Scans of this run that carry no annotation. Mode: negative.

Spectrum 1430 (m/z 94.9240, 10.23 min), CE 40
**high** 76.969
**low** 78.937 94.924

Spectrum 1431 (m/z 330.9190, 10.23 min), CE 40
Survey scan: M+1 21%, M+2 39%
**high** 217.244 217.271
**mid** 93.946 119.892 133.888

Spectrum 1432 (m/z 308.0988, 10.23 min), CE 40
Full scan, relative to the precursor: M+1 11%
**high** 217.258
**mid** 133.886 143.863 157.129 232.953

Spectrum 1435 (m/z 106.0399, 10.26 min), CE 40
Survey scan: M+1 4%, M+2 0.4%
**high** 106.040
**mid** 51.290 60.850 63.557 70.602 102.187

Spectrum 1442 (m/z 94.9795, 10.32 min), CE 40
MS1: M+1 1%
**high** 76.969 94.980
**low** 69.835 70.819

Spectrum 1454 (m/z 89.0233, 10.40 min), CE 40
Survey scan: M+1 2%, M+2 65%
**high** 55.388 56.889 75.707

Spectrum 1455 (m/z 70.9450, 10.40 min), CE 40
**high** 51.308 52.221 53.054 53.634 55.014 58.843 59.725 62.680 65.709 68.887

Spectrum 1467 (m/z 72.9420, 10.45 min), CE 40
**high** 59.062 67.243

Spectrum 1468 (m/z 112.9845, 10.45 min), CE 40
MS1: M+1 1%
**high** 68.995
**low** 53.702 88.389

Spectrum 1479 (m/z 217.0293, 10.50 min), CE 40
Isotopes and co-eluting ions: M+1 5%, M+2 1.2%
**high** 50.835 52.497 56.145 70.279 79.062 84.144 90.068 118.528 138.194 186.992

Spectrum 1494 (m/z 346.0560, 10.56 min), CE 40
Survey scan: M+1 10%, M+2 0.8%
**high** 217.104
**mid** 78.958 217.130 236.877

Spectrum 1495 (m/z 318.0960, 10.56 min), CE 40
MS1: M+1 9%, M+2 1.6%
**high** 217.548
**mid** 56.568 67.127 78.295 147.027 166.196 303.635 309.712

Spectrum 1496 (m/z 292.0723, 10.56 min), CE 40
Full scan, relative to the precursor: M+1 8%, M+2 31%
**high** 221.115
**mid** 60.024 95.879 180.081 226.265

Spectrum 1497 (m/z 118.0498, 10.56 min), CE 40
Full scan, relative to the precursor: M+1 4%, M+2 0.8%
**high** 72.008 74.024
**low** 72.390 77.582 105.488

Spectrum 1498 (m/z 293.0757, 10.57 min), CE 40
**high** 77.996 133.885 154.123 226.273

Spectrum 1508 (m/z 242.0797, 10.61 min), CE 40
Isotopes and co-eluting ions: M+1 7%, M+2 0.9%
**high** 78.958 168.042 242.079
**mid** 152.994

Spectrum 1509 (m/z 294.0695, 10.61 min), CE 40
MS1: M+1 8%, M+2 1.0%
**high** 69.836 219.379 279.339
**mid** 53.696 70.265 115.444 121.218 186.410 203.398 226.115

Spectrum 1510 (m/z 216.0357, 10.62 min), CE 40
**high** 53.013 59.088 93.940 157.132

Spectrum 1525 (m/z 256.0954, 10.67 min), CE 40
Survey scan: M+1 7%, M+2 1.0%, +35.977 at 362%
**high** 220.079
**mid** 65.294 71.682 97.269 107.203 139.557

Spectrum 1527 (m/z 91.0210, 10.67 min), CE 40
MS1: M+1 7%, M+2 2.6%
**high** 74.990
**mid** 59.966

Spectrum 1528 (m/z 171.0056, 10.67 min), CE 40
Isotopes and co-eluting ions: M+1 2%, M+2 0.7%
**high** 78.958
**mid** 171.006
**low** 96.969 157.134

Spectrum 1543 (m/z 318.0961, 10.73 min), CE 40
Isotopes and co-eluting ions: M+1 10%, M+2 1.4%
**high** 217.104
**mid** 72.028 132.048 217.078

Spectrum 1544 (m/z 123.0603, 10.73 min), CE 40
**high** 50.041 61.001 72.982 75.012 77.027

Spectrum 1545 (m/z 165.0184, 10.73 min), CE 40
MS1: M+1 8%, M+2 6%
**high** 121.028
**mid** 68.916 115.952 147.173

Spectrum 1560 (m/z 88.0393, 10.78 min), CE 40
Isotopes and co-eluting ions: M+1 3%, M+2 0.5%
**high** 88.039
**mid** 60.385 78.294 84.900

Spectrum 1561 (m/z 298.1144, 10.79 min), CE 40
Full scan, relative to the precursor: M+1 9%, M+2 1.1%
**high** 220.930
**mid** 86.903 104.036 275.940

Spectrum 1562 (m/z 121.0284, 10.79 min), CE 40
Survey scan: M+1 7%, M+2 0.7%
**high** 56.564 95.246 115.668

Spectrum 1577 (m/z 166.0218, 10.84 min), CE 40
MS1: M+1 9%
**high** 79.956 122.032
**mid** 63.002 63.010 63.034 111.112

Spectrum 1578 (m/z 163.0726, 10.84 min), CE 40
**high** 100.056 163.073
**mid** 75.900 135.872 145.049

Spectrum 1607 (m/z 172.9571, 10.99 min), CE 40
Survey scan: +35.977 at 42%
**high** 154.947
**mid** 172.957
**low** 63.916 107.882

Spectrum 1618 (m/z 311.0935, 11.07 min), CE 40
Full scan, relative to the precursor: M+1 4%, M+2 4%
**high** 217.213
**mid** 51.563 60.523 69.045 133.889 303.628

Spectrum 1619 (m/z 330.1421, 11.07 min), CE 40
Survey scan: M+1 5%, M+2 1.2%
**high** 216.917 216.944 303.622
**mid** 55.204 68.657 78.289 90.852 306.909

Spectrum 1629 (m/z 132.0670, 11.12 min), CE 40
**high** 100.563 132.067
**mid** 55.275 88.236

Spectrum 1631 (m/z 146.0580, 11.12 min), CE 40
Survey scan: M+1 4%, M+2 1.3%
**high** 51.855 59.362 100.565 101.151 126.031 128.047

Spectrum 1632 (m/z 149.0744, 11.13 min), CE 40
**high** 53.900 95.922 104.937 131.063 149.075

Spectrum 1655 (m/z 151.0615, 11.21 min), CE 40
**high** 106.068 133.051
**mid** 151.062
**low** 73.001

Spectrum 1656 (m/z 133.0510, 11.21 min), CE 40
**high** 60.756 100.564 133.051
**mid** 70.794 86.724

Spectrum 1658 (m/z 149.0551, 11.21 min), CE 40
**high** 105.065 131.045
**mid** 114.856 131.063 149.055

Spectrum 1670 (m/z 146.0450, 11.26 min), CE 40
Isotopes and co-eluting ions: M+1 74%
**high** 102.055
**mid** 128.034 133.885 146.045
**low** 107.910

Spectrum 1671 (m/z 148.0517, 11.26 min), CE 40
**high** 104.062 130.041
**mid** 123.009 148.052

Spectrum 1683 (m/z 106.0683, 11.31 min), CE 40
**high** 106.069
**mid** 51.282 65.014 88.386 90.555 90.764 100.327

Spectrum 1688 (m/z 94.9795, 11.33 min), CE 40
**high** 78.958

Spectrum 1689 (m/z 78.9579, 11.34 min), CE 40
**high** 78.958
**low** 55.173 59.581

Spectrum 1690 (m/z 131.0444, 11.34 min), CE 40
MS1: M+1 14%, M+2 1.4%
**high** 89.014 131.045
**mid** 61.907 114.019 127.932

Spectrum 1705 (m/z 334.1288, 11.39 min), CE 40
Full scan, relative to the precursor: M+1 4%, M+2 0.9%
**high** 216.860
**mid** 55.923 65.055 102.981 216.885 226.265

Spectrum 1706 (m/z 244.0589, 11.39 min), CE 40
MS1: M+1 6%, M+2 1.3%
**high** 56.006 84.955 133.883 226.269

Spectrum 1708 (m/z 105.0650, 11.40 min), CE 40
**high** 53.603 68.686 90.320 105.065

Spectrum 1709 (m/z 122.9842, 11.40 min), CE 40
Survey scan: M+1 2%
**high** 78.958
**low** 54.410 65.575 85.498 86.792 87.150 91.476 101.299 107.876 108.646

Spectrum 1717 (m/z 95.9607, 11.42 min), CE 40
**high** 78.958
**mid** 77.968
**low** 68.984 95.961

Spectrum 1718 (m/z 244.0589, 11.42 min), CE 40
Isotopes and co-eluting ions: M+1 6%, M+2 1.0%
**high** 218.556
**mid** 50.324 54.781 54.784 64.812 98.310 98.342 100.563 153.895 218.530

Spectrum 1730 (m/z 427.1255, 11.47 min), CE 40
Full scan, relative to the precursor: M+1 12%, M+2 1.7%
**high** 220.908 220.931
**mid** 73.019 133.888

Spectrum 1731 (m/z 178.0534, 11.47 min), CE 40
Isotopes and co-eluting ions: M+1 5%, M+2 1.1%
**high** 91.049
**mid** 58.029 59.013 118.032 133.060 178.053

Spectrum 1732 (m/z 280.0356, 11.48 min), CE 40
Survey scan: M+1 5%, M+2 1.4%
**high** 217.762
**mid** 69.086 129.057 217.788 226.275

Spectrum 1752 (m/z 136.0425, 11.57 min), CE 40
**high** 91.049
**mid** 74.023 119.016 136.042
**low** 110.892 128.066

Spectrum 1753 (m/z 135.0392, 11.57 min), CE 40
**high** 90.046 91.049 108.514 135.039

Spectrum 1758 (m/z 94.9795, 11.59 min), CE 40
**high** 76.969 94.979
**low** 52.283 69.302 87.489

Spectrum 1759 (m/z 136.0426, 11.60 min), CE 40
**high** 92.046
**mid** 74.023 119.016
**low** 54.954 128.094

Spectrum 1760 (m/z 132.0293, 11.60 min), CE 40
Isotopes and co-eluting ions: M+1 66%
**high** 88.039
**mid** 71.013 115.003 132.029

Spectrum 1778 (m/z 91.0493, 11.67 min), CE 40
**high** 74.990
**mid** 59.966 75.961
**low** 55.025 80.945

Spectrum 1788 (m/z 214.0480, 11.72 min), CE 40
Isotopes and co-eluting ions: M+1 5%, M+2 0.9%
**high** 78.958 140.011 214.048
**mid** 152.994

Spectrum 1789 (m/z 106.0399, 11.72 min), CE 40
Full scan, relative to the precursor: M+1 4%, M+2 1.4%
**high** 106.040
**mid** 53.558 55.765 64.644

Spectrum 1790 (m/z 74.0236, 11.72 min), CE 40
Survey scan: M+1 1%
**high** 54.001 62.677 66.548 67.041 74.024

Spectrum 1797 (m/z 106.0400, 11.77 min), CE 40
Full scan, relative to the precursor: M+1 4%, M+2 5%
**high** 58.576 65.013

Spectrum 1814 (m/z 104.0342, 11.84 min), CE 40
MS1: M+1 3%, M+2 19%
**high** 72.008 74.024
**mid** 104.034
**low** 62.903

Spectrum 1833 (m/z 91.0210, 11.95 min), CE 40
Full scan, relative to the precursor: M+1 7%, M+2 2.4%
**high** 74.990
**mid** 59.966
**low** 52.948 61.028

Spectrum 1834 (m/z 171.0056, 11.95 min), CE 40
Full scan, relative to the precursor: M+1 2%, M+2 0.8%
**high** 78.958
**low** 51.175 51.308 61.441 88.210 112.219 157.136 171.007

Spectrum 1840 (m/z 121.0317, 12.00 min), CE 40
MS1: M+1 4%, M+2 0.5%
**high** 76.038
**mid** 50.375 56.566 88.384 89.370 107.659

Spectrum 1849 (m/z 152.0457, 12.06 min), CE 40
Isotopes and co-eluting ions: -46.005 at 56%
**high** 134.035
**mid** 60.044 89.042 105.037 107.052 152.046
**low** 92.111

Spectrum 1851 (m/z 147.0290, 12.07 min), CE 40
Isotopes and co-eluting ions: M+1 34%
**high** 71.095 79.054 123.086 129.018 133.887 147.028

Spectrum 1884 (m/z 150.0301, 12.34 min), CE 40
**high** 105.036
**mid** 56.909 60.043 72.911

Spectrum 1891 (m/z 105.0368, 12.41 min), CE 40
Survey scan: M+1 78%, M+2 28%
**high** 55.233 68.484 102.823 103.198

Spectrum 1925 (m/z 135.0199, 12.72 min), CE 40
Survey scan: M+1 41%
**high** 72.016 117.009
**mid** 73.019 135.020

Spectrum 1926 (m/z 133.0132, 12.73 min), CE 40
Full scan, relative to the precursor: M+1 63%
**high** 71.013 115.003
**mid** 72.992 133.013

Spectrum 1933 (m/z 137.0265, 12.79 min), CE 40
**high** 74.023 119.016
**mid** 74.999 137.027
**low** 56.921 92.034 127.926

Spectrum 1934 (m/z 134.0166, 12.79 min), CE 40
**high** 72.016 116.006
**mid** 134.017

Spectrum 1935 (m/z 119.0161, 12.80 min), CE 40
**high** 63.405 65.055 74.023 114.665

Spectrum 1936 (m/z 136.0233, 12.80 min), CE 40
**high** 118.013
**mid** 73.019 74.023 74.999 133.890 136.023

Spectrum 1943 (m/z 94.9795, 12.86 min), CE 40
**high** 76.969 94.979
**low** 52.282 67.809 85.960

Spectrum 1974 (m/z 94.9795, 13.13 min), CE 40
**high** 78.958
**low** 61.907 63.032

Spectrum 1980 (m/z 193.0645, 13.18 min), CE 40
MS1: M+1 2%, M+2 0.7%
**high** 73.039 74.024 91.049 148.071
**mid** 133.890

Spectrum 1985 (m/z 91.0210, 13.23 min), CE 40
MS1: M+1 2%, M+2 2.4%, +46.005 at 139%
**high** 74.990
**mid** 59.966 75.961
**low** 74.923

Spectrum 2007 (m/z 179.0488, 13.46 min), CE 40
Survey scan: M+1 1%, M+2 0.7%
**high** 136.043
**mid** 91.049
**low** 69.836 87.662 88.386 115.443 119.016

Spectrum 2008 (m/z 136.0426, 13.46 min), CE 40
**high** 91.049 136.043
**mid** 85.644 98.738 111.189 119.016 132.771

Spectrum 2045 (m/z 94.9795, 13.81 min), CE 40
**high** 78.958
**low** 54.544 63.877 79.956 87.491 88.849

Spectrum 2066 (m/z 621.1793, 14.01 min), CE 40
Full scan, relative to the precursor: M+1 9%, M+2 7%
**high** 214.762
**mid** 621.180
**low** 84.983 101.128 133.883 143.045 279.343 379.462

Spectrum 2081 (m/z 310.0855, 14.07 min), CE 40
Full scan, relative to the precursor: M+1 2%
**high** 217.255 217.282
**mid** 51.310 116.018 144.803 226.279 303.605 303.638

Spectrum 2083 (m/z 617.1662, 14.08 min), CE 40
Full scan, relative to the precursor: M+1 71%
**high** 214.787
**low** 74.087 77.914 153.090 220.851 381.207

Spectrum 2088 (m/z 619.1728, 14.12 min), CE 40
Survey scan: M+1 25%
**high** 214.811
**mid** 214.785 461.774 619.166
**low** 81.030 91.005 96.101 120.899 187.001 279.330

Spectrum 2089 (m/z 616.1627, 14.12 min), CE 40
**high** 214.793
**low** 232.896 279.325 388.120 403.115 461.785 616.163

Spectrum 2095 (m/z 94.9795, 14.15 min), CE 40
**high** 76.969 94.980
**low** 56.568 61.423 76.374 81.173 83.212 90.804

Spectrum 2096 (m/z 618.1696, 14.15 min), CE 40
**high** 214.788
**low** 138.956 149.089 177.173 186.997 187.016 226.269 391.671

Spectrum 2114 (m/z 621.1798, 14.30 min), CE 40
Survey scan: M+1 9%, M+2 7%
**high** 214.756 214.783
**mid** 187.002 226.272 293.259
**low** 77.876 180.084 196.864 260.800

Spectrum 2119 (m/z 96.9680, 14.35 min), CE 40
**high** 78.958 79.956
**mid** 72.789

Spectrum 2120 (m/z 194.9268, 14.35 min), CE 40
**high** 96.959
**mid** 88.384 131.094
**low** 62.505 64.500 113.785 122.668

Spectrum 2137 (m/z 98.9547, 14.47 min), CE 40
**high** 98.955
**mid** 81.952
**low** 81.961

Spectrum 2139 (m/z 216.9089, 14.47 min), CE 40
**high** 96.959
**mid** 51.308 100.562 118.795 133.883 187.009 214.331

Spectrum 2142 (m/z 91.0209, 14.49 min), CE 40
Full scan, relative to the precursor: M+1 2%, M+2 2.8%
**high** 74.990
**mid** 59.966 62.678 75.961
**low** 57.722

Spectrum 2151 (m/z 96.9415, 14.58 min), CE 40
**high** 79.956
**low** 78.930 78.958

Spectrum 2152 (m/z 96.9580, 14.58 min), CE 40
**high** 96.959
**mid** 79.956
**low** 78.958

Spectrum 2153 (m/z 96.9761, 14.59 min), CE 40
**high** 79.956
**low** 78.958

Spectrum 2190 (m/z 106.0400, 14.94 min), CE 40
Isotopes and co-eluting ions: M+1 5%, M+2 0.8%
**high** 106.040
**mid** 56.568 59.136 59.139 69.810 80.665

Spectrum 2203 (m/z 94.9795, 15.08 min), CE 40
**high** 78.958 79.956
**low** 92.010

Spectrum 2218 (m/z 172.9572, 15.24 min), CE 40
**high** 154.947
**mid** 172.957
**low** 53.975 63.003

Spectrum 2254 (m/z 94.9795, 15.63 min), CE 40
**high** 78.958
**mid** 79.956
**low** 59.361 77.427

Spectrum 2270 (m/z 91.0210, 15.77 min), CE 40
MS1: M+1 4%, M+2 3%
**high** 74.990
**mid** 59.966 75.961 91.021
**low** 65.985 70.994 86.018

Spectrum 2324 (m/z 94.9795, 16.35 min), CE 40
**high** 78.958
**mid** 79.956
**low** 50.042 62.677 63.281 66.743 87.805 91.393

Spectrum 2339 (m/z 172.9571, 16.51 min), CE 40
**high** 154.946
**mid** 172.957
**low** 62.678 69.837 84.278 87.039 92.279 115.446

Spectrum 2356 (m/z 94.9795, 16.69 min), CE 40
**high** 76.969 94.979
**low** 53.097 67.123 89.293

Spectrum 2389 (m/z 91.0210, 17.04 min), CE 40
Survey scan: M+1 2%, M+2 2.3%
**high** 74.990
**mid** 59.966 91.021
**low** 64.916 75.961

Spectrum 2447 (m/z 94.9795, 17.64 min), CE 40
**high** 78.958
**mid** 60.584 78.966 79.956 81.175

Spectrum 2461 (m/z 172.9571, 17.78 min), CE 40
**high** 154.947
**mid** 172.957
**low** 56.567 70.248 92.365 101.714 103.527 135.762 142.095 156.361

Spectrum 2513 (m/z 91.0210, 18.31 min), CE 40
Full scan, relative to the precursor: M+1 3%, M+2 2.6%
**high** 74.990
**mid** 59.966 91.021
**low** 75.961

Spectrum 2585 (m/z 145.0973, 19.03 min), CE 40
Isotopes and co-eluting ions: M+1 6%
**high** 145.097
**mid** 68.930 76.068 102.046

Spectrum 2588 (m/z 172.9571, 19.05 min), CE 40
**high** 154.946
**mid** 172.957
**low** 76.969

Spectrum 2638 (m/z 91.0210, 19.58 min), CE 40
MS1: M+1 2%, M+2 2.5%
**high** 74.990
**mid** 59.966 75.961

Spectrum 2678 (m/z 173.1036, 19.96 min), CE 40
**high** 131.082
**mid** 133.890 154.946 157.137
**low** 57.965 93.078 153.817

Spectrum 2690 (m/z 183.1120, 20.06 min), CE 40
**high** 138.093
**mid** 59.341 86.841
**low** 51.303 119.941

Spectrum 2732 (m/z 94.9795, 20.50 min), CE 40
**high** 76.969 94.979
**low** 64.301 67.742 88.292

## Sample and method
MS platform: Thermo Q Exactive Orbitrap
Material: DMEM with 10% fetal bovine serum
Run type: medium control
Run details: group: VEH; chromatography: HILIC; SeQuant ZIC-pHILIC 5um polymer, 150x2.1mm
Dataset: Identifying a tryptophan derivative in hydrogen peroxide-treated cell culture medium
